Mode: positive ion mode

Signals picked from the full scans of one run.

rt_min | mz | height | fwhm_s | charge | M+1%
7.68 | 105.078 | 7.1e0 | 3 | - | -
7.69 | 162.142 | 2.4e1 | 5 | - | -
7.69 | 111.991 | 2.0e1 | 11 | - | -
7.69 | 112.963 | 1.3e1 | 11 | - | -
7.69 | 652.234 | 6.6e0 | 3 | - | -
7.70 | 140.000 | 1.8e1 | 6 | - | -
7.70 | 185.998 | 1.1e1 | 4 | - | -
7.70 | 297.102 | 7.0e0 | 4 | - | -
7.71 | 171.997 | 1.3e1 | 4 | - | -
7.71 | 114.969 | 9.1e0 | 3 | - | -
7.72 | 102.093 | 2.2e1 | 4 | - | -
7.72 | 142.968 | 1.4e1 | 9 | - | -
7.72 | 105.073 | 8.1e0 | 5 | - | -
7.73 | 269.096 | 3.9e1 | 5 | - | -
7.73 | 130.971 | 3.9e1 | 11 | - | -
7.75 | 137.138 | 1.5e1 | 4 | - | -
7.75 | 100.513 | 1.8e1 | 5 | - | -
7.75 | 180.145 | 1.5e1 | 5 | - | -
7.77 | 227.127 | 5.5e0 | 4 | - | -
7.78 | 111.522 | 1.1e1 | 13 | - | -
7.78 | 112.523 | 6.5e0 | 4 | - | -
7.79 | 130.968 | 4.0e1 | 5 | - | -
7.79 | 165.990 | 8.1e0 | 3 | - | -
7.79 | 100.013 | 8.1e0 | 6 | - | -
7.80 | 114.972 | 1.0e1 | 5 | - | -
7.81 | 159.969 | 1.3e1 | 3 | - | -
7.81 | 169.980 | 1.2e1 | 6 | - | -
7.84 | 141.002 | 8.1e0 | 5 | - | -
7.84 | 102.012 | 6.1e0 | 3 | - | -
7.85 | 158.008 | 1.2e1 | 6 | - | -
7.86 | 102.094 | 2.3e1 | 7 | - | -
7.86 | 129.955 | 7.1e0 | 2 | - | -
7.86 | 685.259 | 7.1e0 | 4 | - | -
7.86 | 684.282 | 1.0e1 | 5 | - | -
7.86 | 117.964 | 8.1e0 | 4 | - | -
7.87 | 679.274 | 1.6e1 | 5 | - | -
7.88 | 257.230 | 3.8e1 | 4 | - | -
7.89 | 639.257 | 4.2e1 | 5 | - | -
7.89 | 602.365 | 2.1e1 | 4 | - | -
7.89 | 607.320 | 1.6e1 | 7 | - | -
7.89 | 637.240 | 7.1e0 | 4 | - | -
7.90 | 111.987 | 2.7e1 | 4 | - | -
7.90 | 283.248 | 2.6e1 | 3 | - | -
7.91 | 130.968 | 3.7e1 | 3 | - | -
7.91 | 551.312 | 1.6e1 | 9 | - | -
7.92 | 505.291 | 1.9e1 | 5 | - | -
7.92 | 142.966 | 1.4e1 | 9 | - | -
7.92 | 698.310 | 7.1e0 | 6 | - | -
7.92 | 514.288 | 6.1e0 | 4 | - | -
7.93 | 111.520 | 1.3e1 | 7 | - | -
7.93 | 112.518 | 6.9e0 | 4 | - | -
7.93 | 126.964 | 6.1e0 | 3 | - | -
7.94 | 302.259 | 1.6e1 | 3 | - | -
7.94 | 608.323 | 8.1e0 | 6 | - | -
7.95 | 185.991 | 1.8e1 | 7 | - | -
7.96 | 113.022 | 1.1e1 | 3 | - | -
7.96 | 511.275 | 1.0e1 | 3 | - | -
7.96 | 101.512 | 5.1e0 | 4 | - | -
7.97 | 182.996 | 2.7e1 | 6 | - | -
7.97 | 102.027 | 7.1e0 | 6 | - | -
7.97 | 685.241 | 5.1e0 | 4 | - | -
7.97 | 640.269 | 1.0e1 | 3 | - | -
7.98 | 114.972 | 1.2e1 | 5 | - | -
7.98 | 566.316 | 6.1e0 | 6 | - | -
7.98 | 127.976 | 5.1e0 | 5 | - | -
7.99 | 167.987 | 6.1e0 | 3 | - | -
8.00 | 186.967 | 3.7e1 | 7 | - | -
8.00 | 110.021 | 2.9e1 | 39 | - | -
8.00 | 102.132 | 6.4e0 | 4 | - | -
8.01 | 149.955 | 7.1e0 | 6 | - | -
8.02 | 301.264 | 3.3e1 | 4 | - | -
8.02 | 112.973 | 8.1e0 | 5 | - | -
8.02 | 551.284 | 8.0e0 | 5 | - | -
8.03 | 283.255 | 1.7e1 | 5 | - | -
8.03 | 159.968 | 1.1e1 | 8 | - | -
8.03 | 156.965 | 6.1e0 | 5 | - | -
8.03 | 143.969 | 1.6e1 | 11 | - | -
8.04 | 485.320 | 6.1e0 | 6 | - | -
8.05 | 107.074 | 6.1e0 | 6 | - | -
8.05 | 109.022 | 5.1e0 | 4 | - | -
8.06 | 100.013 | 7.9e0 | 4 | - | -
8.06 | 485.305 | 6.1e0 | 8 | - | -
8.06 | 153.995 | 4.5e0 | 3 | - | -
8.07 | 139.987 | 2.1e1 | 7 | - | -
8.07 | 149.024 | 1.0e1 | 2 | - | -
8.08 | 100.511 | 2.2e1 | 18 | - | -
8.09 | 143.958 | 1.2e1 | 3 | - | -
8.09 | 111.524 | 1.0e1 | 6 | - | -
8.10 | 139.994 | 1.7e1 | 9 | - | -
8.11 | 102.095 | 2.5e1 | 13 | - | -
8.12 | 201.014 | 3.8e1 | 14 | - | -
8.12 | 171.995 | 1.3e1 | 7 | - | -
8.12 | 236.950 | 8.1e0 | 4 | - | -
8.12 | 102.021 | 7.5e0 | 5 | - | -
8.13 | 182.988 | 3.8e1 | 5 | - | -
8.13 | 115.969 | 2.0e1 | 8 | - | -
8.13 | 149.957 | 1.0e1 | 6 | - | -
8.13 | 147.969 | 6.1e0 | 7 | - | -
8.14 | 110.522 | 5.1e0 | 4 | - | -
8.14 | 117.965 | 9.2e0 | 7 | - | -
8.14 | 307.091 | 5.1e0 | 4 | - | -
8.16 | 155.002 | 4.3e1 | 11 | - | -
8.16 | 185.992 | 1.9e1 | 8 | - | -
8.17 | 142.967 | 1.2e1 | 3 | - | -
8.19 | 243.890 | 5.1e0 | 4 | - | -
8.19 | 115.971 | 1.9e1 | 4 | - | -
8.20 | 110.023 | 2.8e1 | 9 | - | -
8.20 | 144.991 | 6.1e0 | 4 | - | -
8.20 | 131.974 | 4.5e0 | 4 | - | -
8.22 | 102.093 | 2.4e1 | 6 | - | -
8.22 | 143.965 | 2.0e1 | 3 | - | -
8.23 | 169.982 | 2.0e1 | 5 | - | -
8.23 | 111.521 | 1.7e1 | 13 | - | -
8.24 | 211.171 | 8.1e0 | 5 | - | -
8.24 | 109.027 | 5.1e0 | 5 | - | -
8.25 | 183.983 | 7.1e0 | 3 | - | -
8.26 | 185.997 | 2.1e1 | 4 | - | -
8.27 | 113.017 | 9.1e0 | 4 | - | -
8.27 | 114.979 | 7.6e0 | 5 | - | -
8.28 | 201.010 | 3.6e1 | 9 | - | -
8.28 | 101.080 | 8.1e0 | 5 | - | -
8.28 | 140.998 | 8.1e0 | 3 | - | -
8.29 | 185.991 | 2.0e1 | 5 | - | -
8.31 | 110.021 | 2.8e1 | 8 | - | -
8.31 | 114.973 | 1.1e1 | 3 | - | -
8.32 | 228.200 | 2.4e1 | 4 | - | -
8.32 | 158.008 | 1.0e1 | 6 | - | -
8.33 | 155.000 | 4.1e1 | 10 | - | -
8.33 | 102.097 | 2.3e1 | 9 | - | -
8.33 | 169.988 | 1.7e1 | 5 | - | -
8.33 | 228.193 | 1.4e1 | 5 | - | -
8.33 | 141.004 | 1.1e1 | 3 | - | -
8.35 | 145.959 | 9.7e0 | 6 | - | -
8.36 | 139.969 | 1.2e1 | 5 | - | -
8.36 | 171.155 | 5.1e0 | 6 | - | -
8.37 | 201.015 | 3.8e1 | 8 | - | -
8.37 | 182.989 | 3.1e1 | 8 | - | -
8.37 | 149.961 | 7.8e0 | 3 | - | -
8.38 | 102.015 | 8.5e0 | 5 | - | -
8.38 | 147.979 | 7.3e0 | 3 | - | -
8.39 | 155.005 | 3.9e1 | 4 | - | -
8.40 | 111.985 | 2.6e1 | 13 | - | -
8.40 | 115.968 | 2.0e1 | 11 | - | -
8.40 | 228.204 | 1.7e1 | 4 | - | -
8.42 | 110.021 | 2.5e1 | 12 | - | -
8.42 | 140.997 | 1.3e1 | 5 | - | -
8.42 | 113.021 | 9.1e0 | 5 | - | -
8.42 | 139.963 | 8.7e0 | 3 | - | -
8.42 | 117.966 | 6.1e0 | 5 | - | -
8.42 | 101.073 | 5.1e0 | 4 | - | -
8.43 | 184.987 | 1.2e1 | 6 | - | -
8.43 | 111.526 | 1.0e1 | 5 | - | -
8.44 | 112.963 | 1.6e1 | 9 | - | -
8.46 | 100.015 | 8.0e0 | 7 | - | -
8.46 | 195.150 | 7.1e0 | 5 | - | -
8.46 | 366.141 | 5.1e0 | 3 | - | -
8.47 | 182.985 | 3.2e1 | 6 | - | -
8.47 | 158.160 | 5.1e0 | 7 | - | -
8.49 | 155.002 | 4.2e1 | 14 | - | -
8.49 | 236.949 | 6.1e0 | 5 | - | -
8.51 | 139.965 | 1.1e1 | 6 | - | -
8.51 | 304.896 | 5.1e0 | 3 | - | -
8.51 | 149.135 | 4.1e0 | 2 | - | -
8.54 | 130.009 | 9.1e0 | 3 | - | -
8.54 | 126.964 | 8.1e0 | 4 | - | -
8.55 | 115.969 | 1.6e1 | 7 | - | -
8.56 | 111.984 | 2.7e1 | 5 | - | -
8.57 | 171.997 | 1.1e1 | 6 | - | -
8.57 | 159.975 | 1.1e1 | 5 | - | -
8.58 | 186.964 | 3.8e1 | 3 | - | -
8.58 | 125.974 | 5.1e0 | 7 | - | -
8.59 | 201.010 | 3.4e1 | 14 | - | -
8.59 | 169.984 | 2.3e1 | 6 | - | -
8.60 | 241.891 | 1.9e1 | 3 | - | -
8.61 | 169.980 | 1.7e1 | 6 | - | -
8.63 | 145.934 | 9.5e0 | 7 | - | -
8.63 | 153.986 | 7.1e0 | 5 | - | -
8.66 | 126.963 | 8.1e0 | 5 | - | -
8.66 | 144.988 | 7.1e0 | 9 | - | -
8.68 | 139.996 | 2.0e1 | 16 | - | -
8.68 | 101.072 | 5.1e0 | 3 | - | -
8.69 | 112.961 | 1.3e1 | 5 | - | -
8.71 | 110.022 | 2.9e1 | 11 | - | -
8.72 | 258.895 | 1.2e1 | 6 | - | -
8.74 | 155.003 | 4.1e1 | 6 | - | -
8.74 | 146.984 | 4.1e0 | 7 | - | -
8.74 | 114.969 | 8.1e0 | 3 | - | -
8.74 | 127.969 | 7.1e0 | 5 | - | -
8.74 | 102.038 | 5.1e0 | 7 | - | -
8.74 | 107.077 | 5.1e0 | 2 | - | -
8.75 | 112.964 | 1.2e1 | 7 | - | -
8.76 | 110.023 | 2.5e1 | 3 | - | -
8.76 | 102.091 | 2.1e1 | 7 | - | -
8.76 | 142.992 | 6.6e0 | 5 | - | -
8.79 | 117.962 | 7.1e0 | 3 | - | -
8.79 | 100.510 | 2.0e1 | 9 | - | -
8.79 | 102.132 | 6.6e0 | 5 | - | -
8.80 | 115.970 | 2.1e1 | 6 | - | -
8.80 | 155.996 | 7.1e0 | 6 | - | -
8.80 | 101.085 | 5.1e0 | 5 | - | -
8.82 | 176.981 | 5.1e0 | 4 | - | -
8.83 | 201.014 | 3.8e1 | 19 | - | -
8.83 | 139.993 | 2.2e1 | 4 | - | -
8.83 | 171.998 | 8.1e0 | 7 | - | -
8.83 | 126.960 | 6.2e0 | 5 | - | -
8.84 | 115.965 | 1.8e1 | 16 | - | -
8.84 | 536.335 | 5.1e0 | 5 | - | -
8.85 | 102.037 | 5.1e0 | 6 | - | -
8.87 | 101.071 | 6.1e0 | 3 | - | -
8.87 | 100.016 | 6.1e0 | 5 | - | -
8.88 | 110.516 | 4.1e0 | 6 | - | -
8.89 | 154.999 | 3.7e1 | 6 | - | -
8.90 | 241.893 | 1.8e1 | 5 | - | -
8.91 | 111.986 | 2.7e1 | 7 | - | -
8.91 | 117.963 | 1.1e1 | 5 | - | -
8.91 | 141.003 | 6.1e0 | 4 | - | -
8.93 | 156.980 | 9.1e0 | 4 | - | -
8.94 | 100.010 | 9.1e0 | 6 | - | -
8.94 | 101.069 | 7.8e0 | 5 | - | -
8.94 | 147.965 | 4.1e0 | 4 | - | -
8.95 | 102.131 | 6.5e0 | 6 | - | -
8.95 | 101.510 | 6.1e0 | 4 | - | -
8.96 | 130.971 | 3.5e1 | 4 | - | -
8.96 | 111.524 | 2.0e1 | 8 | - | -
8.96 | 184.985 | 1.9e1 | 7 | - | -
8.97 | 130.012 | 6.1e0 | 8 | - | -
8.97 | 147.972 | 6.1e0 | 5 | - | -
8.97 | 127.980 | 4.7e0 | 5 | - | -
8.99 | 369.176 | 1.9e1 | 6 | - | -
9.00 | 267.129 | 3.4e1 | 7 | - | -
9.00 | 111.520 | 1.1e1 | 2 | - | -
9.01 | 201.013 | 3.3e1 | 10 | - | -
9.01 | 112.518 | 1.1e1 | 4 | - | -
9.01 | 149.951 | 8.2e0 | 3 | - | -
9.01 | 433.253 | 2.8e1 | 3 | - | -
9.01 | 487.107 | 1.5e1 | 8 | - | -
9.02 | 790.396 | 2.2e1 | 6 | - | -
9.03 | 121.067 | 4.3e1 | 6 | - | -
9.03 | 186.963 | 4.0e1 | 15 | - | -
9.03 | 115.968 | 1.7e1 | 4 | - | -
9.03 | 426.132 | 6.1e0 | 3 | - | -
9.04 | 112.962 | 1.6e1 | 10 | - | -
9.04 | 113.017 | 1.4e1 | 5 | - | -
9.05 | 433.244 | 3.6e1 | 6 | - | -
9.05 | 143.967 | 1.6e1 | 4 | - | -
9.05 | 126.961 | 5.2e0 | 7 | - | -
9.06 | 419.226 | 2.9e1 | 7 | - | -
9.06 | 268.141 | 7.6e0 | 5 | - | -
9.07 | 139.995 | 1.9e1 | 5 | - | -
9.07 | 102.094 | 2.8e1 | 18 | - | -
9.07 | 142.967 | 1.2e1 | 3 | - | -
9.08 | 101.070 | 7.8e0 | 6 | - | -
9.08 | 110.528 | 6.1e0 | 3 | - | -
9.10 | 111.978 | 1.5e1 | 7 | - | -
9.10 | 185.993 | 1.5e1 | 4 | - | -
9.10 | 156.984 | 9.9e0 | 4 | - | -
9.12 | 143.961 | 1.7e1 | 7 | - | -
9.12 | 158.008 | 9.1e0 | 5 | - | -
9.12 | 149.019 | 6.1e0 | 7 | - | -
9.12 | 389.194 | 2.7e1 | 5 | - | -
9.12 | 145.966 | 8.1e0 | 5 | - | -
9.12 | 242.899 | 7.1e0 | 4 | - | -
9.12 | 101.014 | 6.1e0 | 4 | - | -
9.13 | 121.067 | 3.8e1 | 12 | - | -
9.13 | 130.971 | 3.7e1 | 27 | - | -
9.13 | 369.189 | 1.3e1 | 3 | - | -
9.13 | 366.056 | 7.1e0 | 5 | - | -
9.13 | 147.971 | 5.1e0 | 5 | - | -
9.13 | 243.889 | 4.1e0 | 5 | - | -
9.14 | 182.988 | 4.3e1 | 19 | - | -
9.15 | 102.097 | 2.6e1 | 8 | - | -
9.15 | 112.525 | 9.1e0 | 6 | - | -
9.15 | 130.011 | 6.1e0 | 8 | - | -
9.16 | 440.080 | 5.1e0 | 5 | - | -
9.17 | 114.982 | 6.8e0 | 3 | - | -
9.18 | 404.216 | 3.3e1 | 4 | - | -
9.18 | 241.894 | 1.9e1 | 5 | - | -
9.19 | 159.970 | 1.2e1 | 12 | - | -
9.20 | 281.111 | 1.8e1 | 3 | - | -
9.20 | 111.522 | 1.7e1 | 8 | - | -
9.20 | 140.959 | 7.3e0 | 5 | - | -
9.21 | 115.968 | 1.6e1 | 7 | - | -
9.21 | 143.965 | 1.4e1 | 4 | - | -
9.21 | 114.020 | 5.1e0 | 5 | - | -
9.21 | 145.926 | 4.1e0 | 4 | - | -
9.22 | 142.968 | 1.8e1 | 6 | - | -
9.22 | 169.983 | 1.7e1 | 18 | - | -
9.22 | 440.111 | 4.2e0 | 5 | - | -
9.23 | 128.956 | 4.2e1 | 11 | - | -
9.23 | 267.129 | 2.7e1 | 5 | - | -
9.23 | 112.963 | 1.4e1 | 12 | - | -
9.23 | 303.887 | 1.1e1 | 6 | - | -
9.23 | 114.975 | 9.8e0 | 5 | - | -
9.23 | 137.986 | 5.1e0 | 3 | - | -
9.24 | 155.002 | 4.1e1 | 10 | - | -
9.24 | 121.072 | 2.9e1 | 6 | - | -
9.24 | 140.998 | 9.1e0 | 7 | - | -
9.25 | 486.107 | 1.6e1 | 7 | - | -
9.26 | 474.259 | 3.9e1 | 7 | - | -
9.26 | 106.082 | 7.1e0 | 5 | - | -
9.27 | 404.211 | 3.2e1 | 7 | - | -
9.27 | 489.115 | 1.0e1 | 4 | - | -
9.27 | 369.182 | 1.0e1 | 4 | - | -
9.28 | 101.070 | 9.5e0 | 4 | - | -
9.28 | 100.008 | 4.7e0 | 5 | - | -
9.29 | 409.176 | 4.5e1 | 3 | - | -
9.29 | 113.016 | 1.0e1 | 13 | - | -
9.29 | 223.987 | 6.1e0 | 5 | - | -
9.29 | 420.223 | 9.1e0 | 4 | - | -
9.30 | 419.233 | 2.2e1 | 3 | - | -
9.30 | 115.971 | 2.1e1 | 8 | - | -
9.31 | 112.523 | 8.1e0 | 4 | - | -
9.31 | 102.034 | 5.4e0 | 4 | - | -
9.31 | 153.994 | 5.1e0 | 5 | - | -
9.32 | 156.976 | 8.1e0 | 4 | - | -
9.33 | 186.963 | 3.7e1 | 5 | - | -
9.33 | 111.988 | 2.2e1 | 8 | - | -
9.33 | 142.974 | 1.5e1 | 5 | - | -
9.33 | 117.963 | 8.1e0 | 6 | - | -
9.34 | 143.967 | 1.7e1 | 4 | - | -
9.34 | 111.523 | 1.4e1 | 7 | - | -
9.34 | 110.524 | 6.4e0 | 3 | - | -
9.35 | 139.998 | 1.9e1 | 3 | - | -
9.35 | 114.968 | 5.2e0 | 4 | - | -
9.36 | 100.013 | 8.1e0 | 8 | - | -
9.36 | 127.968 | 5.1e0 | 4 | - | -
9.37 | 100.511 | 2.5e1 | 7 | - | -
9.38 | 241.892 | 2.2e1 | 12 | - | -
9.39 | 155.005 | 3.9e1 | 7 | - | -
9.39 | 142.964 | 1.1e1 | 4 | - | -
9.41 | 182.986 | 4.0e1 | 5 | - | -
9.41 | 130.009 | 5.1e0 | 4 | - | -
9.43 | 143.962 | 1.8e1 | 4 | - | -
9.43 | 102.041 | 6.5e0 | 3 | - | -
9.47 | 125.966 | 4.9e0 | 16 | - | -
9.49 | 126.961 | 7.1e0 | 5 | - | -
9.49 | 100.015 | 5.1e0 | 4 | - | -
9.50 | 145.934 | 7.1e0 | 6 | - | -
9.51 | 155.001 | 3.8e1 | 29 | - | -
9.51 | 201.013 | 3.1e1 | 14 | - | -
9.51 | 102.097 | 1.8e1 | 3 | - | -
9.51 | 112.961 | 1.0e1 | 4 | - | -
9.52 | 102.132 | 6.6e0 | 8 | - | -
9.52 | 126.969 | 6.1e0 | 5 | - | -
9.54 | 149.956 | 6.1e0 | 4 | - | -
9.55 | 128.952 | 3.8e1 | 4 | - | -
9.55 | 140.968 | 6.1e0 | 4 | - | -
9.56 | 139.987 | 2.1e1 | 5 | - | -
9.56 | 127.963 | 5.1e0 | 7 | - | -
9.57 | 101.071 | 6.8e0 | 2 | - | -
9.57 | 146.968 | 4.1e0 | 5 | - | -
9.58 | 303.889 | 1.0e1 | 4 | - | -
9.58 | 165.991 | 7.1e0 | 5 | - | -
9.61 | 130.968 | 3.4e1 | 4 | - | -
9.61 | 102.094 | 1.5e1 | 7 | - | -
9.61 | 139.960 | 8.4e0 | 6 | - | -
9.61 | 117.962 | 7.3e0 | 4 | - | -
9.61 | 100.011 | 7.1e0 | 5 | - | -
9.62 | 140.999 | 1.4e1 | 7 | - | -
9.62 | 100.017 | 6.1e0 | 5 | - | -
9.62 | 137.985 | 5.1e0 | 7 | - | -
9.63 | 102.012 | 6.1e0 | 3 | - | -
9.64 | 159.979 | 1.1e1 | 5 | - | -
9.64 | 236.938 | 5.1e0 | 6 | - | -
9.65 | 114.979 | 9.1e0 | 3 | - | -
9.66 | 171.998 | 1.1e1 | 5 | - | -
9.67 | 182.990 | 2.8e1 | 8 | - | -
9.67 | 113.023 | 1.2e1 | 2 | - | -
9.70 | 201.016 | 2.6e1 | 6 | - | -
9.70 | 102.094 | 2.0e1 | 12 | - | -
9.71 | 169.974 | 1.8e1 | 4 | - | -
9.71 | 102.033 | 8.1e0 | 4 | - | -
9.72 | 258.894 | 1.1e1 | 5 | - | -
9.74 | 112.517 | 8.8e0 | 5 | - | -
9.75 | 241.891 | 2.2e1 | 5 | - | -
9.75 | 158.007 | 1.0e1 | 19 | - | -
9.76 | 194.122 | 5.1e0 | 3 | - | -
9.77 | 130.973 | 3.6e1 | 20 | - | -
9.77 | 186.962 | 3.3e1 | 3 | - | -
9.77 | 183.087 | 2.4e1 | 9 | - | -
9.78 | 182.993 | 3.1e1 | 11 | - | -
9.78 | 184.987 | 2.2e1 | 6 | - | -
9.78 | 115.969 | 2.2e1 | 13 | - | -
9.78 | 156.991 | 1.1e1 | 3 | - | -
9.78 | 245.894 | 4.1e0 | 5 | - | -
9.79 | 241.892 | 1.9e1 | 4 | - | -
9.79 | 110.522 | 6.1e0 | 5 | - | -
9.80 | 243.898 | 7.1e0 | 4 | - | -
9.80 | 125.968 | 5.1e0 | 4 | - | -
9.81 | 143.043 | 5.1e0 | 4 | - | -
9.82 | 113.018 | 1.0e1 | 8 | - | -
9.82 | 101.072 | 7.1e0 | 6 | - | -
9.83 | 102.129 | 5.3e0 | 6 | - | -
9.83 | 182.988 | 3.3e1 | 3 | - | -
9.83 | 153.009 | 5.1e0 | 5 | - | -
9.85 | 139.990 | 3.2e1 | 5 | - | -
9.85 | 143.965 | 1.9e1 | 6 | - | -
9.86 | 201.013 | 2.6e1 | 12 | - | -
9.88 | 165.995 | 1.1e1 | 5 | - | -
9.88 | 107.071 | 6.1e0 | 5 | - | -
